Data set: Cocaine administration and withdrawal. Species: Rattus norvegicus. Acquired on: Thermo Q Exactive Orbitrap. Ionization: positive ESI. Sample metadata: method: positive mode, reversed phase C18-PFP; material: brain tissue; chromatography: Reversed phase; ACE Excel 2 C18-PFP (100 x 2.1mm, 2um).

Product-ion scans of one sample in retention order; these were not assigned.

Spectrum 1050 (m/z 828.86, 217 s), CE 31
pk 647.54 7
pk 707.95 24
pk 712.28 10
pk 753.11 48
pk 779.46 7
pk 781.00 11
pk 781.62 41
pk 796.32 5
pk 798.80 11
pk 803.22 100
pk 812.46 34

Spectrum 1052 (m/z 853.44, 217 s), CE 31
pk 500.28 6
pk 761.94 4
pk 785.86 83
pk 813.92 6
pk 817.64 10
pk 822.93 8
pk 823.55 100
pk 827.27 11

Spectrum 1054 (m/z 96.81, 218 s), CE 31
pk 55.25 37
pk 69.15 100
pk 79.09 37
pk 97.12 4

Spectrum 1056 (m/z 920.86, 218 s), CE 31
pk 500.30 10
pk 785.65 30
pk 817.47 6
pk 823.38 57
pk 852.51 5
pk 853.15 100
pk 854.28 8
pk 881.55 5
pk 891.07 30
pk 901.01 7
pk 902.04 5
pk 909.31 8
pk 910.03 7

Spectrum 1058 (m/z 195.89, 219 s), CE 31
pk 154.07 6
pk 163.92 100
pk 177.05 6
pk 178.08 9

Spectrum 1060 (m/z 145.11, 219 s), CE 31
pk 85.13 100
pk 86.18 6
pk 103.20 4
pk 127.05 53

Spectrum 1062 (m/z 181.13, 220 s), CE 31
pk 132.31 5
pk 133.15 57
pk 134.13 100
pk 135.12 22
pk 149.01 8

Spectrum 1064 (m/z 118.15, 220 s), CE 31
pk 72.08 100

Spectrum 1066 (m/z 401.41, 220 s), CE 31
pk 384.30 73
pk 392.69 100

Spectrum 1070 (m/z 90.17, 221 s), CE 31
pk 62.03 31
pk 72.15 100
pk 73.14 7

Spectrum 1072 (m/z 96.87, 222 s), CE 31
pk 55.11 73
pk 67.17 26
pk 69.12 100
pk 79.09 55

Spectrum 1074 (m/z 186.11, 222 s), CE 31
pk 110.08 100
pk 111.10 10
pk 126.09 11
pk 138.21 5
pk 139.13 15
pk 140.13 14
pk 141.12 30
pk 142.13 27
pk 143.16 11
pk 149.08 5
pk 151.09 8
pk 154.00 8
pk 157.12 12
pk 158.11 6
pk 167.08 78
pk 168.10 37
pk 169.08 59
pk 170.08 6
